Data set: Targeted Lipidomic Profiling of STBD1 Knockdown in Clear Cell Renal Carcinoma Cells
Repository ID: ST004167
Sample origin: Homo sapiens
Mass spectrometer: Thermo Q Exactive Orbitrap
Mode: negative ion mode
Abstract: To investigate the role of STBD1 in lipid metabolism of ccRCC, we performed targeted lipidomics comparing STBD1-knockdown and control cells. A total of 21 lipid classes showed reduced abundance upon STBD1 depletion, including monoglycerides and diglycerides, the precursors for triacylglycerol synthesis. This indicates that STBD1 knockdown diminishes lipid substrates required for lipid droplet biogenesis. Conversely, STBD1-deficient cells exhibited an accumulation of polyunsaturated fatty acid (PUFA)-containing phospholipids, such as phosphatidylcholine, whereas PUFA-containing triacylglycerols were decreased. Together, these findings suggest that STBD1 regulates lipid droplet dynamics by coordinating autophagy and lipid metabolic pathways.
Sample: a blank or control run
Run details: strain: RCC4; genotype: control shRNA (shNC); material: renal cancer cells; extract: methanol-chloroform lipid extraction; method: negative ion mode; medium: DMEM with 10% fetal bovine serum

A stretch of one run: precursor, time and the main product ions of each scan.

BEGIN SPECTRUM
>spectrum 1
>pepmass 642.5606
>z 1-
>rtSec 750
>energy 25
Peak m/z | Abund (%)
97.4796 | 100
628.8549 | 83
192.4217 | 72
76.6773 | 67
79.9064 | 64
146.4162 | 57
134.4686 | 56
90.0191 | 56
103.5275 | 51
END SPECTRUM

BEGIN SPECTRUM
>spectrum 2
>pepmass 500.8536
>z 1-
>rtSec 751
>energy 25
Peak m/z | Abund (%)
92.9260 | 100
102.9553 | 75
228.9029 | 59
222.7522 | 35
102.9743 | 31
311.3567 | 31
402.7883 | 29
END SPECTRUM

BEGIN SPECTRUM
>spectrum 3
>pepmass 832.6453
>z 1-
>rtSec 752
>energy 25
Peak m/z | Abund (%)
832.6396 | 100
281.2486 | 89
796.6706 | 40
772.5970 | 33
634.6120 | 29
187.1246 | 27
283.2612 | 26
96.1098 | 26
358.8618 | 26
465.2772 | 26
407.9446 | 23
125.9314 | 23
197.0257 | 22
END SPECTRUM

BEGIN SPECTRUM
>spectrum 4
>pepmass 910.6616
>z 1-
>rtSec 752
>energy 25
Peak m/z | Abund (%)
112.9844 | 100
245.9267 | 7
687.2597 | 7
80.9147 | 6
392.2058 | 6
655.7110 | 6
543.3276 | 6
181.0152 | 6
109.0676 | 5
END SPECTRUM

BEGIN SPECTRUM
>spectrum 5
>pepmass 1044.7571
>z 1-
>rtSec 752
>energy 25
Peak m/z | Abund (%)
998.7429 | 100
113.0226 | 42
89.0225 | 35
179.0553 | 28
144.8413 | 26
152.0780 | 26
101.0223 | 24
END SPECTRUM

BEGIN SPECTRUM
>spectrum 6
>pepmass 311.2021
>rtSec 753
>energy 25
Peak m/z | Abund (%)
174.9553 | 100
311.1986 | 90
149.0965 | 14
146.9600 | 9
284.2048 | 5
82.9010 | 5
266.3167 | 5
END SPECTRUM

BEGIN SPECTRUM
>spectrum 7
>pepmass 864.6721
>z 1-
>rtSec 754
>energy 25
Peak m/z | Abund (%)
589.5133 | 100
628.6898 | 83
679.3748 | 75
612.8646 | 73
77.0059 | 66
END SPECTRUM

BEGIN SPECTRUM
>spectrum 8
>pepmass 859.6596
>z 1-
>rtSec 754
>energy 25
Peak m/z | Abund (%)
799.6663 | 100
580.7889 | 70
133.9066 | 18
78.8693 | 17
617.7985 | 17
END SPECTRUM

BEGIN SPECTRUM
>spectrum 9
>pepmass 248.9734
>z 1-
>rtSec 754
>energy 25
Peak m/z | Abund (%)
248.9731 | 100
112.9844 | 2
END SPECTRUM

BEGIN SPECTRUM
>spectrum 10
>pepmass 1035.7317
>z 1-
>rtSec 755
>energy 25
Peak m/z | Abund (%)
916.1235 | 100
661.3069 | 94
334.7027 | 87
275.8460 | 77
END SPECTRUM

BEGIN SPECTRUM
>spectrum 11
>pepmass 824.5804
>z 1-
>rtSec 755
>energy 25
Peak m/z | Abund (%)
309.2793 | 100
337.3114 | 72
756.5858 | 54
281.2498 | 22
END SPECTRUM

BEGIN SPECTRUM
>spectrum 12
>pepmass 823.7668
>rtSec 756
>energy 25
Peak m/z | Abund (%)
580.8233 | 100
580.7381 | 77
201.8354 | 52
275.0017 | 40
224.2591 | 39
560.1771 | 38
END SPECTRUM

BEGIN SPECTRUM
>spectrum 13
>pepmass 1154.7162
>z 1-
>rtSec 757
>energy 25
Peak m/z | Abund (%)
112.9843 | 100
972.7330 | 13
180.9724 | 13
1144.7946 | 3
664.8452 | 3
233.0279 | 3
89.0223 | 3
90.9056 | 3
1068.2205 | 3
175.1196 | 3
123.0002 | 3
584.9038 | 3
359.8782 | 3
289.9839 | 3
475.6693 | 2
304.8529 | 2
END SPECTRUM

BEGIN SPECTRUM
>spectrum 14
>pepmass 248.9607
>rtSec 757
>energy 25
Peak m/z | Abund (%)
112.9843 | 100
END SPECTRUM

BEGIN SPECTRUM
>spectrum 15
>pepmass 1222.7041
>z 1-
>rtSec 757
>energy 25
Peak m/z | Abund (%)
112.9843 | 100
580.8085 | 20
248.9600 | 11
180.9724 | 8
305.1168 | 8
452.9431 | 7
END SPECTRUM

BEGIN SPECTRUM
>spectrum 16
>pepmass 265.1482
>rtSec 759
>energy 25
Peak m/z | Abund (%)
265.1477 | 100
97.4783 | 16
96.9580 | 9
219.8440 | 6
78.3761 | 5
159.7770 | 5
89.7903 | 5
END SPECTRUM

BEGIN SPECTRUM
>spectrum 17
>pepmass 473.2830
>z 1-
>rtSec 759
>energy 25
Peak m/z | Abund (%)
473.2827 | 100
112.1190 | 6
121.0504 | 6
289.0224 | 5
320.7876 | 5
218.1071 | 5
85.0230 | 5
END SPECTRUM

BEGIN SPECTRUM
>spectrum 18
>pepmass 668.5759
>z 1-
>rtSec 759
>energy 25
Peak m/z | Abund (%)
580.7822 | 100
97.4777 | 50
110.1942 | 26
542.3332 | 25
99.6962 | 24
85.8331 | 24
203.6757 | 23
80.3495 | 23
430.8893 | 22
85.3294 | 22
END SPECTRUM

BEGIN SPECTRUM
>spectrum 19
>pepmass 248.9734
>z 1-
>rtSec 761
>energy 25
Peak m/z | Abund (%)
248.9731 | 100
112.9843 | 2
END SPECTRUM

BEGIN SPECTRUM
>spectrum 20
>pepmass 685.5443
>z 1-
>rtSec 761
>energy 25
Peak m/z | Abund (%)
255.2328 | 100
283.2643 | 69
206.8815 | 36
470.7707 | 36
230.0418 | 32
183.8899 | 31
142.0220 | 30
END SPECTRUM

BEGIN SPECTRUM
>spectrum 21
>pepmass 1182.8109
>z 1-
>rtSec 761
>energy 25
Peak m/z | Abund (%)
1136.7898 | 100
179.0549 | 81
89.0222 | 50
161.0447 | 43
221.0661 | 42
101.0227 | 41
113.0228 | 36
143.0340 | 30
812.6960 | 26
772.6689 | 20
650.6485 | 20
1130.4186 | 19
263.9622 | 19
119.0329 | 18
200.8655 | 17
205.9182 | 16
174.0688 | 15
END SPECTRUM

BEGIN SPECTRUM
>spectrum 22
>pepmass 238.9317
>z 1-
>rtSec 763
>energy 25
Peak m/z | Abund (%)
102.9555 | 100
195.1385 | 12
220.8643 | 6
END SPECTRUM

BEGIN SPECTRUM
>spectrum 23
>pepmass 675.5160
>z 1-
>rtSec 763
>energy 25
Peak m/z | Abund (%)
97.4794 | 100
630.7222 | 34
97.4739 | 27
175.4092 | 25
220.3639 | 23
END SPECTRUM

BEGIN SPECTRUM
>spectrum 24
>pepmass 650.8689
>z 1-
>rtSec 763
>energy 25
Peak m/z | Abund (%)
242.9433 | 100
174.9558 | 61
310.9321 | 23
83.0378 | 13
187.7727 | 11
154.8840 | 11
END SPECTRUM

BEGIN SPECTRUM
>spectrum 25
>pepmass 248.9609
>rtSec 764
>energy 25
Peak m/z | Abund (%)
112.9843 | 100
END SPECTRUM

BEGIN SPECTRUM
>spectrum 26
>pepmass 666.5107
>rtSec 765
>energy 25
Peak m/z | Abund (%)
241.2170 | 100
152.9951 | 54
288.2929 | 50
377.2114 | 47
553.9753 | 27
395.2221 | 23
178.1330 | 22
270.2695 | 19
120.0790 | 19
END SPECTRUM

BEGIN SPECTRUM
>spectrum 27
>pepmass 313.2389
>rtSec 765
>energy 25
Peak m/z | Abund (%)
75.0065 | 100
313.2383 | 93
255.2322 | 40
288.0070 | 23
244.8968 | 23
END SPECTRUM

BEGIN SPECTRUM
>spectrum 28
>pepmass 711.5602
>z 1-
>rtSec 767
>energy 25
Peak m/z | Abund (%)
97.4769 | 100
275.6421 | 73
92.5053 | 67
508.0195 | 67
188.7017 | 63
173.2031 | 59
85.0216 | 57
END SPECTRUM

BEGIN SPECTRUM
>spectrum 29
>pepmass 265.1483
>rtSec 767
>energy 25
Peak m/z | Abund (%)
265.1479 | 100
97.4774 | 34
219.8459 | 12
154.2941 | 6
141.2087 | 6
112.1856 | 6
END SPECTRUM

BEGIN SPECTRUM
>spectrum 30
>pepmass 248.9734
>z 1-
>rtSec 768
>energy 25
Peak m/z | Abund (%)
248.9731 | 100
112.9843 | 2
END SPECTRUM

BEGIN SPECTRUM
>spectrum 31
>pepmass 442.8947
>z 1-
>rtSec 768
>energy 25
Peak m/z | Abund (%)
102.9556 | 100
238.9305 | 21
112.9841 | 18
101.0958 | 8
END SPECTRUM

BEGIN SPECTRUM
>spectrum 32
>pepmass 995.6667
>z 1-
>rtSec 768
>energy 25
Peak m/z | Abund (%)
112.9843 | 100
799.6645 | 10
348.3218 | 5
158.9839 | 5
371.7809 | 5
142.0354 | 5
END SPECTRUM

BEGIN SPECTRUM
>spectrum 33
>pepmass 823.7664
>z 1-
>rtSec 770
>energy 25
Peak m/z | Abund (%)
580.8593 | 100
524.6149 | 34
607.9458 | 32
747.6045 | 29
END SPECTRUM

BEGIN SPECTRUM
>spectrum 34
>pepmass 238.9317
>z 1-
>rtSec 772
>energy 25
Peak m/z | Abund (%)
102.9555 | 100
112.9843 | 12
131.9766 | 6
END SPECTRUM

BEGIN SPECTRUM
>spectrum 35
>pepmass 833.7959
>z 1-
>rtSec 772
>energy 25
Peak m/z | Abund (%)
97.4795 | 100
256.3282 | 31
157.6008 | 27
END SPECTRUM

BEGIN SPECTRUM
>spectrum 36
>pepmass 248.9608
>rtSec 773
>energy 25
Peak m/z | Abund (%)
112.9844 | 100
END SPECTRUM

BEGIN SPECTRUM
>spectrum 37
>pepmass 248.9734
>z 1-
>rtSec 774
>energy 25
Peak m/z | Abund (%)
248.9732 | 100
112.9844 | 2
END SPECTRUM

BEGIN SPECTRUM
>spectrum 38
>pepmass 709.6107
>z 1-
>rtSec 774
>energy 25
Peak m/z | Abund (%)
415.3642 | 100
661.2579 | 99
699.9321 | 90
463.4872 | 88
170.8682 | 84
105.0367 | 77
END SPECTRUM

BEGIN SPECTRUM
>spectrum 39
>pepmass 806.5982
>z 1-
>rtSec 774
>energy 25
Peak m/z | Abund (%)
115.9195 | 100
158.9746 | 86
100.9322 | 35
183.9679 | 3
164.9709 | 3
124.1178 | 3
366.7668 | 2
111.0993 | 2
END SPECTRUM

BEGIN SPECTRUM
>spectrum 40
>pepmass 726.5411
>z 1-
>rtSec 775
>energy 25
Peak m/z | Abund (%)
78.9174 | 100
END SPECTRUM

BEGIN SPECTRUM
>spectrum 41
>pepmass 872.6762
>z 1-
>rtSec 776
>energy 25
Peak m/z | Abund (%)
367.3586 | 100
503.3515 | 64
785.6068 | 59
152.9949 | 50
281.2485 | 43
78.9573 | 21
112.9842 | 19
489.2660 | 17
314.9796 | 17
416.2280 | 17
176.9465 | 15
END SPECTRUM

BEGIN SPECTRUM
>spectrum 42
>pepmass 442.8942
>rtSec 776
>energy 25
Peak m/z | Abund (%)
102.9556 | 100
112.9841 | 21
238.9316 | 18
81.1064 | 9
END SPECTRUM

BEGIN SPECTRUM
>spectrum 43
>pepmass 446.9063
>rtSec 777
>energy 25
Peak m/z | Abund (%)
174.9552 | 100
97.4800 | 23
242.9435 | 19
381.4571 | 9
102.7055 | 9
END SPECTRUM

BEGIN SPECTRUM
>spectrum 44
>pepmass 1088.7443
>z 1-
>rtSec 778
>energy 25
Peak m/z | Abund (%)
112.9844 | 100
974.7502 | 14
823.3198 | 7
328.8423 | 7
102.9555 | 7
END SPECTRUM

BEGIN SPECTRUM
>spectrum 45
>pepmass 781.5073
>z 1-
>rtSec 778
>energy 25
Peak m/z | Abund (%)
158.9749 | 100
115.9194 | 97
781.5097 | 90
103.9186 | 75
159.9766 | 42
386.1562 | 40
149.9039 | 38
469.2820 | 35
497.2704 | 33
647.0194 | 32
100.9321 | 31
735.4980 | 31
132.9709 | 30
232.0223 | 28
98.0899 | 28
236.8810 | 28
260.1503 | 28
108.9227 | 26
127.0421 | 26
112.0774 | 26
END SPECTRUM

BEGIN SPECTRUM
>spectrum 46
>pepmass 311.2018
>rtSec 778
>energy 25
Peak m/z | Abund (%)
174.9552 | 100
311.1996 | 93
149.0961 | 19
146.9606 | 10
238.2318 | 5
109.1040 | 4
END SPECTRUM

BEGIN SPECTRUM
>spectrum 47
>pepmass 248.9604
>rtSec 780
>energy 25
Peak m/z | Abund (%)
112.9843 | 100
END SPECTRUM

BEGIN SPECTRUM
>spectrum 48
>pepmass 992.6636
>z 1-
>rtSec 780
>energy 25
Peak m/z | Abund (%)
112.9844 | 100
180.9725 | 9
230.9478 | 3
608.5892 | 3
735.2690 | 3
602.3396 | 2
132.0957 | 2
END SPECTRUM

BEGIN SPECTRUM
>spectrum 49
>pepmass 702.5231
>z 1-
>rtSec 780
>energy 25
Peak m/z | Abund (%)
80.9154 | 100
78.9167 | 10
226.9659 | 3
245.9355 | 3
309.8757 | 3
356.8423 | 3
99.9525 | 3
105.9953 | 3
250.9227 | 3
112.0259 | 3
END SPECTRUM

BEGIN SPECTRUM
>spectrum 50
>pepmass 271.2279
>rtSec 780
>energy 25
Peak m/z | Abund (%)
271.2276 | 100
265.0801 | 15
95.9728 | 15
END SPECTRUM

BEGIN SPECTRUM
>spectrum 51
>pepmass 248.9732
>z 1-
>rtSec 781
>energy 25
Peak m/z | Abund (%)
248.9731 | 100
112.9843 | 4
END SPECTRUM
